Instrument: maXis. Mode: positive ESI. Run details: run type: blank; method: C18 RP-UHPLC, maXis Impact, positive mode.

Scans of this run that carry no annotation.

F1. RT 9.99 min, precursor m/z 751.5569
[87.047,999]|[117.094,172]|[145.090,77]|[175.137,130]|[200.129,61]|[203.134,285]|[208.898,55]|[216.929,99]|[226.954,76]|[233.181,99]|[261.178,183]|[319.225,66]|[417.259,76]|[749.490,77]

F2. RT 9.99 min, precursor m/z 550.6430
[90.978,50]|[158.972,54]|[282.287,38]|[296.278,54]|[550.643,999]

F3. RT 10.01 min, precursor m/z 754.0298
[87.046,999]|[88.049,50]|[117.092,114]|[145.089,119]|[157.127,46]|[175.136,64]|[200.125,101]|[203.133,221]|[233.183,83]|[261.175,80]|[341.198,44]|[475.300,45]|[515.333,41]

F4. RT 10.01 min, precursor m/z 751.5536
[87.046,999]|[88.047,61]|[99.082,50]|[117.093,114]|[145.090,83]|[175.138,103]|[200.125,119]|[203.133,265]|[233.180,100]|[261.175,107]|[319.221,44]

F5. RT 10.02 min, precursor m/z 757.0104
[81.032,34]|[87.046,414]|[99.084,22]|[145.089,41]|[200.127,24]|[203.132,129]|[216.926,17]|[226.960,18]|[229.147,28]|[255.162,19]|[261.175,56]|[319.216,43]|[341.203,26]|[359.215,34]|[399.251,21]|[417.258,35]|[475.292,25]|[533.335,23]|[707.465,25]|[733.510,31]|[754.031,26]|[757.009,999]

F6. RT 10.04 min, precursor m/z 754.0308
[81.033,56]|[87.046,999]|[88.049,41]|[117.094,141]|[145.089,127]|[157.127,40]|[175.138,75]|[200.127,89]|[203.132,265]|[233.181,88]|[261.176,113]|[319.217,52]|[341.200,62]|[417.257,53]

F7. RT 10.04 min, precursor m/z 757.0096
[81.033,28]|[87.046,342]|[88.049,19]|[99.082,16]|[117.093,26]|[145.087,53]|[200.126,50]|[203.134,101]|[258.167,17]|[261.176,49]|[262.181,14]|[319.219,38]|[341.204,28]|[399.249,19]|[417.256,20]|[418.256,16]|[457.290,14]|[475.302,18]|[533.335,20]|[591.381,24]|[649.431,15]|[733.511,29]|[734.006,21]|[754.039,17]|[757.009,999]

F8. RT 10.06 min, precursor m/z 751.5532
[87.046,999]|[88.050,53]|[99.082,41]|[117.094,164]|[145.089,95]|[157.126,62]|[175.138,130]|[200.127,109]|[203.132,278]|[204.136,44]|[233.180,103]|[261.176,108]|[319.217,63]|[417.252,61]

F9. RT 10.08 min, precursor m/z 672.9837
[87.046,280]|[99.083,173]|[117.095,155]|[157.125,999]|[158.130,120]|[175.136,120]|[200.956,130]|[203.132,109]|[215.169,227]|[216.932,175]|[340.238,108]|[371.249,156]|[507.423,145]|[652.455,187]|[669.441,488]|[669.535,394]|[669.939,695]|[670.453,319]|[670.535,576]

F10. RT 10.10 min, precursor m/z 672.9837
[80.950,91]|[87.045,255]|[99.083,399]|[101.094,79]|[117.091,95]|[157.125,999]|[158.131,180]|[158.967,92]|[175.138,88]|[206.147,106]|[215.167,162]|[216.179,90]|[216.926,88]|[273.211,92]|[339.237,207]|[340.237,126]|[429.291,123]|[507.430,131]|[508.426,236]|[646.447,77]|[652.955,193]|[669.440,260]|[669.531,274]|[669.945,616]|[670.442,287]|[670.543,335]|[670.947,106]|[671.447,83]

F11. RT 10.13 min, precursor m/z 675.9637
[87.046,98]|[99.083,62]|[115.074,59]|[157.124,296]|[177.123,56]|[215.173,69]|[226.959,42]|[280.904,40]|[371.250,64]|[429.285,43]|[652.459,59]|[653.469,39]|[675.963,999]

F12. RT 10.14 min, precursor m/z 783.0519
[81.034,60]|[87.046,999]|[115.081,62]|[117.094,204]|[145.087,120]|[157.127,109]|[175.136,170]|[200.128,122]|[203.133,288]|[204.136,62]|[226.954,64]|[233.183,114]|[261.175,116]|[319.214,85]|[417.257,66]|[780.529,72]
